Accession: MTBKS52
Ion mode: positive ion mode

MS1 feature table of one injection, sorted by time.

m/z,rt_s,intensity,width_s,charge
663.687,936,1.5e1,5,-
109.521,936,1.2e1,8,-
714.696,936,1.2e1,7,-
617.429,936,4.7e1,5,-
539.531,936,2.6e1,5,-
656.621,936,2.0e1,11,-
528.545,936,1.9e1,4,-
765.476,936,1.7e1,6,-
117.962,936,1.4e1,11,-
124.967,936,1.3e1,7,-
638.650,937,3.8e1,5,-
646.630,937,3.6e1,5,-
610.635,937,3.5e1,6,-
567.569,937,3.2e1,8,-
571.486,937,2.5e1,3,-
633.414,937,1.9e1,3,-
597.621,937,1.9e1,7,-
468.459,937,1.3e1,3,-
470.486,937,1.2e1,3,-
149.026,937,1.2e1,5,-
620.621,937,4.7e1,9,-
539.540,937,3.0e1,15,-
575.533,937,2.3e1,5,-
625.652,937,2.1e1,10,-
113.968,937,2.0e1,16,-
540.555,938,4.5e1,16,-
385.363,938,3.0e1,4,-
546.506,938,2.4e1,4,-
536.527,938,4.3e1,17,-
618.596,938,4.2e1,6,-
443.339,938,1.6e1,6,-
514.527,938,1.3e1,4,-
958.635,938,1.0e1,3,-
608.619,939,5.2e1,9,-
560.519,939,3.1e1,7,-
715.199,939,1.9e1,4,-
490.437,939,1.3e1,8,-
533.381,939,1.0e1,3,-
256.915,939,1.0e1,7,-
624.648,939,3.6e1,9,-
586.549,939,2.3e1,6,-
494.477,939,2.2e1,10,-
728.700,939,1.3e1,8,-
524.525,940,4.9e1,16,-
634.636,940,4.7e1,12,-
186.984,940,4.1e1,6,-
579.566,940,3.4e1,9,-
589.562,940,2.9e1,5,-
631.602,940,1.9e1,6,-
217.111,940,1.0e1,4,-
616.588,940,3.5e1,8,-
581.584,940,2.9e1,6,-
146.987,940,2.7e1,5,-
676.677,941,3.4e1,8,-
577.554,941,3.0e1,9,-
694.716,941,2.0e1,8,-
399.313,941,1.6e1,4,-
637.364,941,1.4e1,5,-
531.413,941,5.2e1,4,-
594.599,941,5.0e1,6,-
560.526,941,4.0e1,4,-
582.596,941,4.0e1,12,-
649.652,941,3.1e1,11,-
663.656,941,2.4e1,5,-
544.491,941,1.9e1,4,-
701.677,941,1.9e1,5,-
928.280,941,1.3e1,4,-
548.522,942,4.0e1,15,-
145.959,942,3.7e1,9,-
605.584,942,2.8e1,14,-
565.555,942,2.8e1,4,-
542.584,942,1.5e1,5,-
513.535,942,1.2e1,6,-
562.539,942,5.0e1,27,-
630.601,942,3.4e1,8,-
165.994,942,2.3e1,5,-
686.648,942,1.9e1,3,-
714.681,942,1.5e1,4,-
532.402,942,1.4e1,3,-
141.963,943,5.1e1,16,-
939.604,943,3.5e1,3,-
512.521,943,3.0e1,16,-
692.695,943,2.8e1,3,-
612.652,943,2.0e1,4,-
511.504,943,1.9e1,5,-
286.907,943,1.6e1,3,-
604.589,943,5.2e1,9,-
537.521,943,2.9e1,6,-
841.529,943,2.7e1,3,-
541.555,943,2.5e1,5,-
661.642,943,1.7e1,6,-
478.444,943,1.1e1,3,-
588.550,944,4.3e1,9,-
680.706,944,2.8e1,2,-
245.883,944,2.6e1,4,-
698.659,944,2.3e1,5,-
509.357,944,2.0e1,6,-
598.633,944,1.9e1,6,-
487.268,944,1.7e1,9,-
554.576,944,4.5e1,7,-
602.566,944,4.4e1,14,-
622.636,944,4.2e1,3,1
621.623,944,3.1e1,11,-
486.267,944,2.9e1,4,-
666.694,944,2.6e1,8,-
670.641,944,1.9e1,5,-
535.513,944,1.9e1,9,-
691.706,944,1.8e1,3,-
136.024,944,1.6e1,11,-
415.304,944,1.1e1,8,-
526.534,945,3.9e1,12,-
586.526,945,2.7e1,4,-
682.636,945,2.4e1,3,-
525.525,945,2.3e1,6,-
498.511,945,2.1e1,5,-
357.270,945,2.1e1,8,-
639.665,945,1.9e1,5,-
570.480,945,1.6e1,4,-
933.650,945,5.2e1,4,-
618.607,945,5.0e1,5,-
579.571,945,3.8e1,12,-
510.516,945,3.6e1,6,-
560.518,945,3.4e1,3,-
631.606,945,2.5e1,9,-
518.475,945,1.9e1,6,-
659.648,945,1.6e1,4,-
585.525,945,1.6e1,4,-
341.275,945,1.4e1,12,-
681.721,945,1.3e1,6,-
636.645,946,5.0e1,16,-
223.993,946,3.4e1,14,-
619.602,946,2.7e1,3,-
688.681,946,2.6e1,9,-
182.197,946,2.4e1,8,-
523.510,946,2.1e1,3,-
453.789,946,2.1e1,7,-
940.611,946,2.0e1,6,-
241.890,946,1.5e1,11,-
740.699,946,1.0e1,5,-
660.645,946,3.8e1,10,-
577.550,946,3.7e1,8,-
635.625,946,3.4e1,3,-
658.630,946,3.0e1,11,-
571.487,946,2.7e1,4,-
573.500,946,2.6e1,3,-
492.457,946,1.8e1,3,-
313.910,946,1.2e1,2,-
596.625,947,4.7e1,3,-
496.493,947,3.4e1,7,-
581.594,947,3.3e1,4,-
702.685,947,2.3e1,4,-
715.203,947,2.1e1,5,-
547.502,947,2.0e1,7,-
688.669,947,1.8e1,5,-
953.555,947,1.7e1,4,-
595.612,947,2.9e1,4,-
541.566,947,2.1e1,4,-
601.548,947,2.0e1,11,-
704.719,947,1.9e1,6,-
138.984,947,1.6e1,4,-
170.100,947,1.1e1,4,-
524.521,948,4.5e1,7,-
638.663,948,3.8e1,6,-
662.664,948,3.7e1,8,1
570.607,948,1.8e1,4,-
393.222,948,1.8e1,5,-
607.422,948,1.4e1,2,-
397.218,948,5.2e1,5,-
582.601,948,4.6e1,7,1
101.012,948,2.3e1,13,-
542.573,948,2.2e1,4,-
589.554,948,2.1e1,6,-
480.450,948,1.9e1,4,-
637.400,948,1.5e1,6,-
567.570,949,4.4e1,13,-
577.562,949,3.4e1,8,-
114.020,949,1.7e1,8,-
705.706,949,1.5e1,4,-
690.701,949,2.7e1,4,-
651.668,949,2.4e1,15,-
716.697,949,2.3e1,3,-
597.628,949,2.2e1,3,-
663.469,949,2.0e1,6,-
525.519,949,2.0e1,2,-
137.970,949,1.0e1,4,-
620.618,950,5.1e1,8,-
646.626,950,4.1e1,8,-
782.570,950,2.7e1,4,-
656.618,950,2.4e1,8,-
559.503,950,1.9e1,8,-
598.532,950,1.8e1,5,-
641.584,950,1.7e1,5,-
718.733,950,1.6e1,5,-
445.319,950,1.5e1,3,-
726.705,950,1.2e1,4,-
591.564,950,4.4e1,7,-
539.542,950,2.6e1,7,-
702.694,950,2.4e1,4,-
456.462,950,1.8e1,4,-
505.267,950,1.0e1,5,-
536.520,951,4.8e1,9,-
622.633,951,4.5e1,7,-
572.508,951,3.4e1,8,-
611.622,951,2.5e1,10,-
599.535,951,2.1e1,7,-
544.494,951,2.0e1,5,-
244.891,951,1.1e1,4,-
664.671,951,4.9e1,13,-
540.553,951,3.8e1,4,-
145.962,951,3.2e1,9,-
619.598,951,3.2e1,3,-
535.513,951,2.7e1,2,-
525.527,951,2.7e1,3,-
586.542,951,2.7e1,3,-
482.481,951,2.0e1,6,-
165.993,951,1.8e1,5,-
662.653,952,3.6e1,4,-
672.651,952,3.0e1,10,-
701.661,952,1.9e1,6,-
518.479,952,1.8e1,9,-
536.528,952,4.9e1,6,-
637.640,952,3.0e1,5,-
645.607,952,2.9e1,17,-
707.500,952,2.0e1,3,-
626.669,952,2.0e1,5,-
583.605,952,2.0e1,3,-
615.573,952,1.8e1,4,-
584.511,952,1.3e1,8,-
650.669,953,4.7e1,8,1
384.353,953,3.3e1,9,-
682.635,953,1.8e1,5,-
574.524,953,3.9e1,3,1
688.687,953,2.7e1,3,-
570.481,953,2.6e1,5,-
556.580,953,2.6e1,6,-
539.528,953,2.5e1,3,-
927.254,953,2.3e1,19,-
677.659,953,2.2e1,4,-
584.619,953,1.7e1,5,-
341.277,953,1.2e1,5,-
650.663,954,5.0e1,17,1
526.541,954,3.7e1,15,-
141.961,954,3.1e1,7,-
535.503,954,2.4e1,5,-
573.521,954,1.9e1,6,-
581.584,954,3.9e1,6,-
534.504,954,3.5e1,24,-
494.470,954,2.2e1,6,-
558.501,954,2.2e1,7,-
598.631,954,2.0e1,6,-
520.506,954,2.0e1,4,-
527.533,954,1.7e1,4,-
102.133,954,1.6e1,15,-
667.690,954,1.5e1,4,-
614.569,955,4.3e1,13,-
524.520,955,4.1e1,4,-
624.645,955,4.0e1,9,-
146.985,955,3.5e1,7,-
586.539,955,2.9e1,4,-
521.490,955,1.9e1,4,-
523.512,955,1.5e1,4,-
217.112,955,1.2e1,6,-
674.660,955,3.4e1,16,1
357.267,955,2.7e1,5,-
670.634,955,2.5e1,5,-
528.560,955,2.4e1,6,-
551.532,956,3.0e1,5,-
656.612,956,2.8e1,3,-
498.503,956,2.7e1,5,-
631.596,956,2.3e1,7,-
508.493,956,2.2e1,5,-
763.525,956,1.4e1,4,-
773.528,956,3.3e1,6,-
555.580,956,2.8e1,9,-
684.649,956,2.7e1,10,-
573.502,956,2.2e1,8,-
640.684,956,1.7e1,4,-
113.967,956,1.1e1,7,-
607.611,957,3.6e1,10,-
510.503,957,3.6e1,14,-
644.613,957,3.4e1,3,-
497.507,957,2.0e1,3,-
527.544,957,2.0e1,4,-
583.609,957,1.8e1,5,-
480.454,957,1.7e1,4,-
509.488,957,1.4e1,7,-
512.526,957,4.4e1,6,-
591.578,957,3.5e1,2,-
569.594,957,2.8e1,10,-
523.504,957,2.0e1,4,-
718.715,957,2.0e1,5,-
165.994,957,1.4e1,10,-
415.216,957,1.0e1,5,-
621.620,958,3.7e1,12,-
611.480,958,3.6e1,6,-
617.590,958,3.2e1,16,-
546.508,958,2.9e1,10,-
223.997,958,2.7e1,2,-
547.500,958,1.9e1,6,-
103.956,958,1.9e1,6,-
241.892,958,1.5e1,7,-
679.463,958,1.0e1,4,-
652.680,958,3.2e1,6,-
141.990,958,3.0e1,4,-
603.556,958,2.9e1,4,-
704.719,958,2.5e1,5,-
542.566,958,2.4e1,5,-
693.721,958,2.0e1,6,-
815.540,958,2.0e1,4,-
559.510,958,1.5e1,5,-
101.507,958,1.5e1,5,-
170.105,958,1.4e1,7,-
648.658,959,4.9e1,7,1
522.509,959,4.2e1,27,-
563.533,959,3.8e1,11,-
676.680,959,3.7e1,12,-
765.479,959,2.4e1,8,-
698.673,959,2.0e1,5,-
217.104,959,1.8e1,4,-
783.604,959,1.5e1,6,-
600.429,959,5.0e1,3,-
638.651,959,3.9e1,9,-
614.561,959,3.7e1,5,-
714.687,959,1.8e1,3,-
492.465,959,1.7e1,5,-
734.768,959,1.3e1,4,-
548.525,960,4.5e1,13,-
599.419,960,3.7e1,3,-
357.269,960,3.1e1,5,-
628.585,960,3.0e1,10,-
385.293,960,2.9e1,5,-
702.686,960,2.1e1,4,-
115.973,960,1.5e1,4,-
158.969,960,1.4e1,4,-
536.524,960,4.9e1,32,-
664.661,960,4.1e1,4,-
524.525,960,4.0e1,9,-
617.424,960,3.3e1,4,1
553.562,960,3.1e1,8,-
551.548,960,3.1e1,3,-
327.251,960,1.2e1,4,-
286.913,960,9.4e0,6,-
567.564,961,3.4e1,5,-
928.252,961,1.5e1,4,-
497.489,961,1.4e1,4,-
391.289,961,1.3e1,5,-
716.198,961,1.0e1,4,-
562.542,961,4.8e1,10,-
560.519,961,2.7e1,4,-
655.605,961,2.5e1,5,-
597.627,961,2.4e1,10,-
401.295,961,2.3e1,17,-
570.606,961,2.0e1,6,-
644.616,962,3.8e1,5,-
674.647,962,3.5e1,3,-
415.314,962,1.4e1,4,-
470.473,962,1.3e1,6,-
610.631,962,4.8e1,20,-
182.969,962,3.5e1,8,-
577.561,962,3.2e1,10,-
653.651,962,2.0e1,4,-
284.913,962,1.6e1,5,-
531.480,962,1.0e1,6,-
550.531,963,5.1e1,3,-
602.562,963,5.0e1,5,-
662.649,963,3.7e1,5,-
413.280,963,2.6e1,9,-
571.491,963,2.4e1,4,-
525.529,963,2.3e1,4,-
509.499,963,2.2e1,6,-
677.671,963,2.0e1,5,-
744.751,963,1.0e1,4,-
630.602,963,5.0e1,20,-
648.643,963,4.8e1,8,-
593.583,963,4.5e1,5,-
579.568,963,4.0e1,5,-
539.542,963,2.8e1,21,-
656.627,963,2.7e1,5,-
563.548,963,2.6e1,5,-
496.487,963,2.5e1,3,-
186.983,963,2.2e1,11,-
273.174,963,2.0e1,8,-
671.626,963,1.6e1,5,-
732.736,963,1.5e1,3,-
658.631,964,3.8e1,4,-
243.890,964,3.4e1,15,-
551.537,964,3.3e1,11,-
637.647,964,2.5e1,6,-
702.698,964,2.4e1,10,-
742.723,964,1.1e1,4,-
609.617,965,3.8e1,5,-
652.667,965,3.4e1,4,-
102.131,965,3.0e1,4,-
555.578,965,2.1e1,7,-
751.479,965,1.1e1,4,-
591.569,965,4.6e1,12,-
602.569,965,3.9e1,10,-
631.604,965,3.8e1,8,-
619.598,965,3.7e1,15,-
385.308,965,3.0e1,5,-
